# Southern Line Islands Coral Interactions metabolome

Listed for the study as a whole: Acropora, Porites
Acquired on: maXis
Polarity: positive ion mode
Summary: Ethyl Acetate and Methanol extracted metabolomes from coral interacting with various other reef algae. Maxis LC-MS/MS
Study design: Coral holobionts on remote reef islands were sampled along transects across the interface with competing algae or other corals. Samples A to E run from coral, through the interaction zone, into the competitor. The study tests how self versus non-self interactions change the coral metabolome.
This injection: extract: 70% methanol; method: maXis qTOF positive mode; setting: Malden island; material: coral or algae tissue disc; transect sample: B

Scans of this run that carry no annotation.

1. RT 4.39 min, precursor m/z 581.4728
MZ                  Relative intensity
=======================================
137.1296            17
144.1182            19
262.1710            18
297.1842            13
306.7093            13
313.2167            14
325.1935            16
327.9272            14
386.0354            12
397.2498            11
425.1853            14
444.9883            13
450.7974            10
479.3087            12
486.0826            11
497.5905            12
498.2256            17
505.0554            13
541.3410            17
544.3879            11
579.4673            12
581.4793            100

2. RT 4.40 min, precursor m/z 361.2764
MZ                  Relative intensity
=======================================
122.0805            49
122.1223            49
135.0792            51
159.0252            52
209.1161            51
217.0890            56
233.1325            54
243.2075            53
251.9104            60
255.0827            58
261.9311            73
268.7953            58
272.9392            54
299.1467            59
299.1777            47
319.3122            47
321.2715            70
328.9517            63
341.6826            59
342.1648            57
358.9640            56
361.2776            100

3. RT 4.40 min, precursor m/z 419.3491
MZ                  Relative intensity
=======================================
111.0003            21
114.9479            24
175.1079            32
207.1434            23
221.1787            24
272.8801            29
275.0083            27
307.2079            31
317.0966            27
321.9568            33
337.9693            30
344.9798            25
350.9353            28
352.9929            22
359.9905            24
360.9164            15
370.9147            17
374.9238            19
376.9113            20
386.2075            22
406.9044            25
419.3484            100

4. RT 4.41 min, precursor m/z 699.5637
MZ                  Relative intensity
=======================================
175.0684            19
181.1327            28
235.1850            26
240.9158            26
244.2205            20
253.2042            20
262.3119            23
355.1577            20
408.2667            22
414.8486            23
467.2837            29
473.5175            32
506.8418            20
510.4061            20
512.4813            28
513.3829            27
536.3785            21
592.4061            21
606.6026            26
615.0590            20
697.5336            30
699.5620            100

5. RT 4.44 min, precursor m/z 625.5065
MZ                  Relative intensity
=======================================
261.1747            17
288.9857            14
332.9384            19
364.4417            22
437.9248            16
443.0255            20
445.9258            15
446.4507            14
478.2721            26
488.1561            16
512.8508            19
519.8887            17
532.4214            16
541.3781            21
549.3825            18
572.8524            16
589.6188            14
592.7452            14
623.4691            18
623.4860            16
623.4959            22
625.5095            100

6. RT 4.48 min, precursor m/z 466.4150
MZ                  Relative intensity
=======================================
125.1210            35
159.1467            34
175.1896            56
209.1757            100
213.2098            54
227.1877            58
227.2257            93
229.2030            44
241.2125            42
241.2452            53
263.2310            42
276.9592            35
277.2607            40
295.2623            39
311.2050            41
319.3200            36
327.9489            34
337.3228            54
395.4229            38
403.9986            34
412.3706            79
413.3727            48

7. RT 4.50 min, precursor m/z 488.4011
MZ                  Relative intensity
=======================================
161.0472            16
188.9546            18
205.1685            15
247.2627            18
270.2036            15
273.2024            13
293.2751            15
314.9205            16
319.9456            18
322.9576            19
368.9641            14
372.9338            14
372.9838            17
392.9223            15
410.9254            19
429.1717            15
468.8210            14
471.4018            18
485.3719            17
486.3699            16
486.8860            18
488.4012            100

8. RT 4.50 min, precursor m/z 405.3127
MZ                  Relative intensity
=======================================
116.1032            17
130.1194            25
131.0975            24
133.1131            22
154.0595            20
241.1105            19
264.9583            18
279.2662            18
299.2706            22
309.2277            18
311.2261            17
313.1322            20
314.1227            33
323.2116            19
340.8737            20
353.7449            24
374.9777            30
383.0066            19
385.2575            22
403.3073            20
403.3987            18
405.3152            100

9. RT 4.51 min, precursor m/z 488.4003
MZ                  Relative intensity
=======================================
144.1038            19
173.1103            17
174.0428            17
219.0966            17
241.0889            21
286.1975            15
310.2050            19
316.9229            18
329.0022            17
364.8560            17
370.3438            18
382.9832            17
406.9445            19
410.9278            18
415.9236            17
428.9517            21
431.9472            16
443.9225            20
462.9223            19
486.3635            34
486.3942            18
488.4012            100

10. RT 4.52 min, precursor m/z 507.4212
MZ                  Relative intensity
=======================================
133.1177            17
149.0510            15
177.1472            16
289.1989            19
322.9791            19
333.1237            18
352.9480            24
361.9835            24
375.2861            18
392.4284            18
422.0390            19
422.8982            16
423.3731            16
435.2921            20
442.8998            16
450.3664            28
462.3700            21
469.4332            16
488.9128            25
505.3590            18
505.4441            23
507.4200            100

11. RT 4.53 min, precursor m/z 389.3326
MZ                  Relative intensity
=======================================
98.9980             5
113.0184            8
160.9865            5
214.1137            5
216.1895            5
234.1334            6
237.0051            6
260.1110            6
263.1761            5
269.9779            5
273.9102            5
282.9606            7
294.1756            5
300.8429            6
328.9697            7
335.9488            7
343.2702            5
357.0546            7
364.8217            6
369.3255            6
379.1365            6
389.3323            100

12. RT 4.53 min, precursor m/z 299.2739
MZ                  Relative intensity
=======================================
103.0956            48
109.1209            36
121.1038            38
129.0522            36
134.9707            40
162.9523            36
171.1585            48
183.1420            52
184.1512            77
185.1578            51
195.9487            48
196.1047            46
196.1605            52
211.1734            38
213.1013            48
226.2067            47
243.2120            50
251.0234            38
254.2355            100
255.2480            39
282.2545            37
299.2737            91

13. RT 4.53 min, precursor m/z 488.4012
MZ                  Relative intensity
=======================================
153.0211            24
205.0973            22
256.1997            21
264.2169            27
283.1917            25
298.8817            21
326.1738            22
342.4152            26
344.9872            27
383.0416            21
395.0273            25
403.9386            39
406.4789            27
410.9173            22
414.3824            24
422.3008            22
428.9427            43
443.3900            25
446.9597            22
447.9576            20
486.3531            38
488.3995            100

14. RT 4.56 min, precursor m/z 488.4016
MZ                  Relative intensity
=======================================
135.0769            15
205.0545            18
216.8661            15
241.1909            19
292.9207            14
328.1688            19
350.9557            21
376.1851            21
384.6951            15
393.9203            12
406.0897            16
410.9274            12
410.9697            17
432.9033            13
446.9555            17
448.9355            13
459.8269            25
470.3874            27
471.3920            22
485.8851            18
486.3459            13
488.3998            100

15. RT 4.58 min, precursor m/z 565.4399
MZ                  Relative intensity
=======================================
158.9976            31
285.1747            23
302.1666            36
311.2120            27
336.1640            24
363.2467            38
396.6985            42
406.2782            32
407.3662            27
427.3552            33
428.9284            38
446.9724            29
471.0388            33
473.4741            33
484.4252            30
491.5703            28
493.8811            25
494.3324            32
497.8170            51
563.4327            28
563.5293            26
565.4415            100

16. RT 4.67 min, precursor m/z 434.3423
MZ                  Relative intensity
=======================================
131.0930            18
177.1472            21
179.1530            19
185.1949            22
205.1755            24
214.1370            20
231.0462            19
234.0847            20
236.2182            18
239.1550            22
274.0354            31
302.0836            23
321.2072            20
322.3212            20
333.2290            21
333.8870            24
367.1331            22
375.2707            24
395.9535            23
399.0091            24
400.1391            22
434.3404            100

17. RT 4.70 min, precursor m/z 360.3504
MZ                  Relative intensity
=======================================
97.1275             23
121.0052            19
121.1246            32
142.0728            20
144.1307            100
152.9793            17
157.0808            17
163.1858            31
176.9512            29
192.9151            25
232.9258            19
240.9622            22
248.9840            19
258.2492            18
258.9662            20
263.2116            18
264.9583            22
272.9524            18
283.2587            35
299.1983            19
306.7057            19
360.3477            29

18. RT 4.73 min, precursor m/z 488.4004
MZ                  Relative intensity
=======================================
123.1099            10
151.1189            9
164.9504            10
189.0750            9
267.0652            8
291.1858            8
364.9586            8
367.9841            9
368.9584            8
390.3374            8
407.9529            7
413.3532            14
427.1577            7
428.2650            8
430.0133            7
447.3470            8
454.3712            7
456.3548            10
480.4510            7
485.3655            8
486.3766            8
488.4030            100

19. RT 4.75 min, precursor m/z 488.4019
MZ                  Relative intensity
=======================================
174.0454            6
179.1397            6
223.1397            6
239.1734            6
241.1878            6
297.1429            6
305.6887            8
306.9079            6
307.2463            7
351.2597            7
353.8909            10
368.8742            6
392.9124            11
412.3630            6
413.3519            13
414.3605            6
430.9203            7
447.9660            6
455.9552            6
470.3893            11
472.4092            7
488.4002            100

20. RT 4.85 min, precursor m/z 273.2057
MZ                  Relative intensity
=======================================
105.0979            61
114.0108            75
123.1406            66
127.9848            81
157.1058            70
167.9498            66
169.0531            67
179.1077            69
198.9675            100
199.1182            61
199.9645            66
204.1662            72
206.1562            79
211.1272            61
215.7537            64
216.9892            63
221.9727            70
236.1730            72
239.2288            61
245.2075            90
246.8779            72
248.1743            61

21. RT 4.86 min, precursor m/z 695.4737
MZ                  Relative intensity
=======================================
135.0768            43
243.1981            45
279.2096            33
390.9747            43
412.9816            44
472.0761            32
488.4112            37
503.8617            31
516.9609            30
526.3623            27
527.2258            26
530.8884            26
532.2697            59
552.9760            33
561.3908            28
580.3658            27
617.0549            47
623.4446            34
662.8231            42
693.5388            33
695.4675            100
695.4800            66

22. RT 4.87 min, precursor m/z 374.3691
MZ                  Relative intensity
=======================================
116.0603            55
121.1264            56
125.1588            51
135.1092            52
142.1132            55
144.1338            51
144.1492            67
161.1280            60
164.9555            51
194.9483            53
195.2142            100
221.1668            76
227.1747            60
261.9601            72
277.2242            51
277.9505            55
280.9352            51
298.9091            61
300.9844            64
313.2617            69
348.9543            57
374.3663            74

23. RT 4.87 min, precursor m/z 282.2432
MZ                  Relative intensity
=======================================
116.9519            10
136.1315            9
136.9478            16
149.0704            11
152.0329            9
171.1376            16
176.0706            14
178.9426            10
182.1332            11
183.1554            11
184.1501            100
185.1587            19
187.0523            13
198.1784            10
205.0573            11
217.8962            12
224.9332            11
227.1057            13
231.9972            10
258.2332            9
266.1811            10
280.2316            9

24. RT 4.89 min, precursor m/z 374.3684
MZ                  Relative intensity
=======================================
115.0930            78
127.1396            91
129.1066            69
143.1380            64
174.1373            75
177.2029            69
215.0876            73
234.9503            72
238.1986            80
262.9533            70
264.2200            67
268.2114            72
274.9488            81
289.2056            67
291.1382            75
296.9268            66
297.2653            86
314.2638            78
329.2080            66
354.9664            100
372.3075            78
374.3704            98

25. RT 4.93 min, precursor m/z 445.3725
MZ                  Relative intensity
=======================================
117.0229            22
119.9805            28
146.1323            20
189.0804            24
199.1828            24
201.2077            20
215.1868            20
227.2219            32
253.2548            22
267.1497            22
292.9819            24
322.0032            25
331.2806            20
341.3074            19
351.2373            25
359.2883            27
376.0500            22
385.4059            19
388.3108            22
411.3208            48
443.3398            23
445.3729            100

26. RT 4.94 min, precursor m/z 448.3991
MZ                  Relative intensity
=======================================
95.1039             48
143.1163            58
145.0444            41
147.1471            49
168.9315            46
187.1530            40
195.1331            55
211.1156            50
212.1725            40
215.0117            47
227.1807            41
227.2257            100
241.0456            52
249.2227            51
305.2399            55
319.2993            85
321.2785            46
336.2516            49
337.3280            50
349.7319            59
350.2383            49
376.9614            58

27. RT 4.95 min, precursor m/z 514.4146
MZ                  Relative intensity
=======================================
131.1180            100
135.0768            71
174.0585            71
202.1575            78
221.1402            90
297.2527            98
323.2330            81
334.2835            76
361.9759            69
370.9913            71
398.6712            72
402.2641            81
402.9430            79
429.0108            69
430.7565            97
431.6907            71
437.9815            91
442.3344            71
445.0596            97
453.6968            81
494.3456            74
512.4091            74

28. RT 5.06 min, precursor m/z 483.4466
MZ                  Relative intensity
=======================================
158.1071            26
159.1440            45
181.1701            35
199.1856            29
209.1796            26
213.2117            27
228.1929            28
231.1430            28
247.1438            28
264.2200            27
275.1733            30
330.2742            26
337.3279            100
355.3490            29
368.9239            31
395.6881            35
401.6615            31
408.4596            32
412.3698            68
413.3818            77
454.3499            30
477.3844            30

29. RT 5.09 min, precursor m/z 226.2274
MZ                  Relative intensity
=======================================
95.1030             41
97.0863             35
98.9830             48
100.0922            49
109.1251            44
116.9949            100
121.1191            35
126.9949            45
128.0884            36
128.9843            34
131.1089            34
137.0876            37
138.9943            80
141.0143            36
149.0923            42
157.0035            68
166.9967            46
175.0177            47
179.0252            36
185.0107            36
196.9613            36
211.9377            39

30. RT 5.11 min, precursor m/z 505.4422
MZ                  Relative intensity
=======================================
136.0154            2
153.0827            2
158.0778            2
187.1449            3
270.9140            3
275.1832            2
279.8586            2
318.9174            2
322.1603            2
325.2437            2
383.4273            3
391.3602            2
400.6608            2
408.9304            4
410.3445            2
436.9464            3
476.4281            4
490.3133            2
490.3530            3
498.4655            2
502.2411            2
505.4420            100

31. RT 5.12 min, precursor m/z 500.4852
MZ                  Relative intensity
=======================================
117.1112            71
120.1026            67
178.1102            72
256.1360            93
266.1389            85
269.1021            66
270.2235            72
297.2253            71
329.1899            67
335.1903            66
369.9186            80
373.3011            66
378.1565            72
382.6638            90
389.1585            74
413.4024            80
416.2564            64
420.9234            85
438.9416            66
483.2211            72
486.3568            100
494.1597            89

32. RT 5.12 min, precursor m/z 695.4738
MZ                  Relative intensity
=======================================
193.1529            17
205.1714            17
263.1566            15
408.8660            15
431.4054            19
436.5179            16
437.2864            22
453.2687            15
457.1928            15
486.0869            22
488.4067            15
506.6535            20
510.3925            15
524.9704            16
536.8257            23
560.0993            23
581.1381            26
628.3347            16
632.3525            15
655.5000            15
691.0720            15
695.4750            100

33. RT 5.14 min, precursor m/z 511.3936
MZ                  Relative intensity
=======================================
147.1422            61
151.1139            64
157.1257            59
213.2139            67
216.2188            56
261.7088            84
293.9810            70
327.8839            73
331.2806            60
340.2124            63
344.0450            56
374.2418            63
380.2612            64
398.8977            100
405.6926            79
426.9437            57
456.3590            56
470.3262            57
472.7899            76
474.1889            69
474.3580            56
509.3923            80

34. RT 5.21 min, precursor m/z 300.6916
MZ                  Relative intensity
=======================================
125.0987            71
129.0499            68
140.1775            88
142.1496            69
143.1520            72
144.1205            100
157.0459            66
187.1541            74
198.1027            77
200.0940            71
212.9618            71
213.1652            83
216.9335            74
217.1036            80
230.9766            66
235.1700            85
244.1810            71
253.1911            69
254.1806            85
258.9405            69
282.1508            72
298.6889            72

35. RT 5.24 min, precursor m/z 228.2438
MZ                  Relative intensity
=======================================
78.0505             83
106.0837            67
109.1271            60
111.0296            78
119.1122            63
120.9767            77
123.1406            100
138.9940            95
142.0467            82
143.0187            70
159.0166            62
159.0653            93
164.9606            70
166.9916            92
173.9404            63
175.0210            73
184.9898            80
185.0071            65
187.0115            57
194.9555            75
200.9904            75
212.9706            65

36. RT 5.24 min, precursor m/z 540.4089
MZ                  Relative intensity
=======================================
117.1121            16
123.1401            16
135.1393            16
163.1098            14
163.7969            17
175.1474            15
189.1543            15
207.8974            15
223.1813            19
249.2573            14
251.2410            14
254.1044            14
262.3062            100
263.3090            25
349.2630            14
368.8895            14
369.2757            20
410.9293            15
479.0733            16
507.6082            16
526.3622            18
538.3763            18

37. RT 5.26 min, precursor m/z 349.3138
MZ                  Relative intensity
=======================================
118.0371            53
118.9449            49
129.0951            48
131.1112            58
133.0648            43
134.9704            51
142.1203            52
143.1163            59
145.1379            59
149.1312            50
164.9529            52
173.1721            100
174.0900            49
175.0605            51
185.1732            48
194.1556            56
235.1975            47
239.1395            55
244.9146            43
291.9641            44
294.9921            48
305.2642            43

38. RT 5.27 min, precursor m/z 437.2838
MZ                  Relative intensity
=======================================
97.0490             37
112.0639            38
128.0614            41
198.0971            34
204.9576            35
248.9212            39
250.2261            65
251.1874            40
261.1167            34
277.1613            39
281.1653            50
282.1909            44
287.0684            44
297.1258            38
319.0667            39
348.0588            38
354.9851            32
355.8970            33
378.4352            37
397.3012            40
435.3543            33
437.2859            100

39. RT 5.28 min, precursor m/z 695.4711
MZ                  Relative intensity
=======================================
251.2189            19
292.1138            18
353.3444            18
354.9813            18
393.2607            15
401.2945            18
437.2959            20
439.3754            15
451.0551            15
451.2961            15
453.2475            20
466.3503            16
480.0671            26
502.1608            15
524.6055            16
536.0143            17
549.3544            17
563.9308            15
588.0634            17
589.9667            22
613.6478            16
695.4685            100

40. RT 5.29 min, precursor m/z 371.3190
MZ                  Relative intensity
=======================================
99.0655             21
116.9562            22
123.1053            22
145.0803            23
169.0893            24
183.1123            19
185.1407            17
190.9407            27
190.9874            20
223.0475            23
252.9539            21
270.9140            21
284.9193            21
304.0066            26
318.9530            19
319.2232            21
327.2462            27
329.2606            32
329.2946            20
356.3440            23
369.2681            18
371.3181            100

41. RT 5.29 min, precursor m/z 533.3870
MZ                  Relative intensity
=======================================
107.9865            14
135.0791            15
159.1005            23
162.0312            17
236.2059            19
249.1599            18
251.2316            21
259.1295            18
262.3081            14
264.2427            14
269.8830            15
280.0783            14
293.2204            16
340.1830            15
366.1345            15
371.3057            16
400.8839            20
416.0371            15
445.3578            16
478.4374            21
515.6040            22
533.3813            100

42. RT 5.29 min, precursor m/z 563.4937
MZ                  Relative intensity
=======================================
166.1207            19
190.1329            34
217.1593            23
262.1534            20
265.0781            22
283.0759            65
283.1078            20
357.1447            20
365.1981            21
434.7232            30
435.6533            24
437.2293            20
441.3427            19
447.0648            19
449.3868            22
469.0364            20
479.7706            30
488.5871            21
499.3146            19
511.9731            22
561.4615            20
563.4963            100

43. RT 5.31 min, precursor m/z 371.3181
MZ                  Relative intensity
=======================================
121.0622            34
123.1053            30
129.0861            30
157.9802            28
171.1636            29
183.1073            29
184.1084            56
189.1215            31
192.0783            29
202.1225            45
203.1492            30
210.8987            26
220.1467            26
237.1920            26
250.9729            31
256.9237            26
268.1690            27
276.0456            26
328.9696            27
336.2151            29
344.1410            26
371.3178            100

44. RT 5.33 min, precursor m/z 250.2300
MZ                  Relative intensity
=======================================
107.1071            78
109.1209            100
124.0412            53
141.1372            71
144.1181            69
149.0510            67
151.1262            84
155.1211            100
173.1354            88
183.0988            55
183.9671            78
186.1387            59
198.9637            80
203.1641            84
210.9276            74
221.1727            88
223.1218            55
228.9512            78
233.0959            74
234.9930            53
237.1487            94
239.1395            73

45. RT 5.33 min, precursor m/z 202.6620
MZ                  Relative intensity
=======================================
56.9181             44
96.9552             35
108.0051            40
113.0649            33
116.9669            39
119.0101            25
119.1122            32
125.1187            32
127.0341            39
127.0902            33
129.0160            48
131.9855            34
135.1439            46
146.1034            33
149.0972            39
165.0373            33
179.0278            39
183.1108            48
184.1211            28
185.0080            39
199.0704            28
201.1164            100

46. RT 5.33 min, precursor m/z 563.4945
MZ                  Relative intensity
=======================================
109.1230            9
167.1022            11
180.1455            11
190.0917            11
250.2251            16
265.0684            15
275.1898            9
283.0751            38
284.0866            13
305.1668            9
336.2953            9
343.1927            10
358.1008            11
387.2172            12
416.0858            13
454.9186            9
455.1267            10
457.4013            13
463.0849            9
544.4620            13
545.2194            9
563.4948            100

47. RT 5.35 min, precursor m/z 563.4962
MZ                  Relative intensity
=======================================
147.9837            4
197.0479            4
221.2171            5
240.9529            4
246.1840            5
250.2986            4
261.0105            4
283.0782            8
303.8123            4
305.2433            4
348.3299            5
363.2342            5
373.1183            5
384.3242            5
421.0213            5
435.0719            5
447.3258            4
456.6822            4
461.3774            4
551.7315            5
561.4944            6
563.4968            100

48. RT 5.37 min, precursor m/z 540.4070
MZ                  Relative intensity
=======================================
115.0973            16
117.1152            14
142.9639            13
175.1717            18
183.1123            20
190.1576            14
205.2426            13
227.1147            15
232.0699            14
250.2308            13
262.3075            100
263.2309            13
266.1973            14
267.1562            17
293.2409            13
334.9316            18
359.2128            13
426.0311            17
428.7676            14
433.0730            13
446.9260            18
470.1708            14

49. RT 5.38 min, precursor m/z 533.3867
MZ                  Relative intensity
=======================================
101.0784            31
141.9945            27
153.0777            26
173.0175            32
233.1628            29
304.1905            35
305.2155            29
307.2183            29
356.0584            35
357.0921            31
368.9277            32
376.8725            35
389.3352            37
416.0737            33
426.4914            27
454.0063            31
469.4287            29
473.8552            27
498.9099            29
502.9952            31
530.3931            29
533.3861            100

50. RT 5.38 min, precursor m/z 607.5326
MZ                  Relative intensity
=======================================
97.8980             33
119.0774            27
140.1222            26
155.0741            30
162.0540            31
205.9561            32
216.0841            29
268.1722            26
275.1765            38
351.2186            34
356.2125            43
356.7386            30
394.4062            25
404.0825            32
421.0377            28
450.4127            34
453.4212            39
524.0449            28
544.1927            27
551.9606            32
582.2998            33
607.5292            100

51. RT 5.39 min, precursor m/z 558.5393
MZ                  Relative intensity
=======================================
104.1268            23
143.1353            22
147.1471            29
177.1604            45
207.1404            24
215.1722            31
226.8898            22
250.2261            29
267.2213            38
283.0722            100
292.2464            26
302.3084            31
306.9183            31
335.3178            29
364.2326            28
399.3510            27
402.1283            22
410.0018            23
445.2780            27
445.3074            23
500.9438            31
553.0414            22

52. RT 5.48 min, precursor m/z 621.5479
MZ                  Relative intensity
=======================================
104.1248            25
131.1340            21
235.2005            25
322.3783            21
333.1345            24
347.2645            23
363.2152            20
375.3091            23
379.2488            22
391.8174            32
419.3648            24
432.3319            25
437.2780            25
438.9499            22
440.3098            20
453.2432            22
455.3985            35
464.8857            29
483.3523            24
514.8494            22
572.1616            20
621.5486            100

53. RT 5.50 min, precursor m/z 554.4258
MZ                  Relative intensity
=======================================
97.1275             38
105.0877            41
109.1250            37
139.0992            39
142.1060            37
170.0561            39
198.2064            41
223.0445            56
228.1778            41
262.3048            43
265.0878            39
266.1648            43
276.3303            100
280.3216            36
313.2659            39
323.2616            40
378.7489            48
391.0455            49
391.9631            50
442.0580            36
443.2767            36
510.3879            38

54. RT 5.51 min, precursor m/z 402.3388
MZ                  Relative intensity
=======================================
120.1138            42
121.1169            35
124.0700            31
127.0745            40
165.0731            39
172.1677            35
182.0687            35
193.1252            34
194.1445            37
230.1846            100
233.1415            37
255.0730            35
272.9655            41
286.2618            82
290.2151            38
295.9535            36
305.9253            39
313.2413            36
320.6615            32
345.9860            35
370.8417            33
402.3412            41

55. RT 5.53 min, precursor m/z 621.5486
MZ                  Relative intensity
=======================================
107.9865            20
147.1302            20
250.2261            26
262.3081            51
280.3182            20
300.2044            24
303.1638            24
319.3050            19
331.1248            30
393.3081            23
399.0766            26
422.0511            21
437.2843            46
449.2560            21
454.3032            20
464.9200            24
470.4902            23
488.2791            24
532.1962            24
539.0276            27
543.0649            24
621.5552            100

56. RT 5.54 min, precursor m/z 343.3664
MZ                  Relative intensity
=======================================
95.1058             8
109.1230            15
119.1100            8
183.2116            7
184.2345            7
185.1542            5
185.2192            7
188.1510            7
193.1169            8
201.1060            6
213.2030            5
230.9690            7
235.1486            5
240.2810            100
241.2879            21
245.2604            5
261.1906            5
272.9128            7
273.1628            6
295.0467            5
313.2730            6
323.2867            6

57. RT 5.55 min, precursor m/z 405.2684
MZ                  Relative intensity
=======================================
177.2028            18
183.0423            18
197.0395            18
205.1856            21
242.1500            18
262.3087            65
275.1831            18
280.3215            35
293.2408            20
306.2058            20
306.7091            41
317.2844            24
318.9280            20
327.2138            20
332.0966            24
345.2422            21
350.1104            100
361.2188            22
364.9319            22
367.2016            18
387.2994            29
403.3130            22

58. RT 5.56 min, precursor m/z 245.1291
MZ                  Relative intensity
=======================================
76.0066             42
80.9736             39
97.0843             33
107.1071            32
117.0940            30
119.1078            62
124.1055            45
130.9972            41
133.0556            35
133.1222            36
135.0793            100
147.0432            30
158.0878            32
162.9853            34
166.1079            41
173.1144            30
188.1400            39
193.0892            32
213.1478            37
221.1934            33
223.9908            36
238.1402            36

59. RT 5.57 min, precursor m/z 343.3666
MZ                  Relative intensity
=======================================
68.9856             28
98.1206             22
125.1143            23
131.0314            30
133.1199            26
153.0900            28
181.1969            28
203.1861            30
207.1089            36
209.0125            27
213.1507            23
226.1258            28
231.1698            22
240.2804            100
241.2822            23
261.1842            27
272.9589            27
290.1982            27
295.0023            28
321.9531            32
327.1490            22
341.3110            23

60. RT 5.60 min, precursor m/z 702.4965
MZ                  Relative intensity
=======================================
103.8507            13
131.0952            12
171.1532            16
235.2860            15
250.3048            16
251.2820            12
261.0892            21
262.3070            100
263.3097            36
266.2525            13
280.3197            30
285.2788            13
414.8727            13
437.2766            18
546.8937            13
552.9665            12
568.3353            13
569.3132            12
570.2540            13
587.4312            12
699.5017            34
700.5076            40

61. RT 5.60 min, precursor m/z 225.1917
MZ                  Relative intensity
=======================================
96.1003             32
101.9716            60
104.9775            49
112.9612            32
114.9780            33
122.9706            36
124.0279            38
134.9658            35
138.9935            100
142.0443            31
147.0505            33
148.9586            40
149.0656            33
150.0563            45
155.0319            46
156.1069            27
158.0477            29
164.0059            36
175.0210            43
177.0147            31
187.0795            42
209.1973            30

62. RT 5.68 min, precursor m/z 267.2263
MZ                  Relative intensity
=======================================
93.0344             30
99.0037             100
111.0631            33
117.0163            35
123.0368            35
127.0363            46
127.0520            54
132.1090            36
133.0648            31
133.0923            32
141.0970            40
158.0702            32
164.9529            38
167.0353            37
173.9377            39
180.9478            40
182.0741            37
184.1129            35
201.1319            47
236.1906            42
243.9778            42
248.9777            36

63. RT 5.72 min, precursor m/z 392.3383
MZ                  Relative intensity
=======================================
94.0847             84
95.1039             40
119.1056            79
121.1235            46
123.0611            44
133.1314            51
146.1419            42
147.1470            43
149.0549            100
154.9253            44
173.0777            42
211.1431            40
237.0939            40
238.1647            47
249.0405            44
262.3030            64
264.9906            53
273.9298            50
283.0743            45
290.9548            43
303.0737            47
317.2702            48
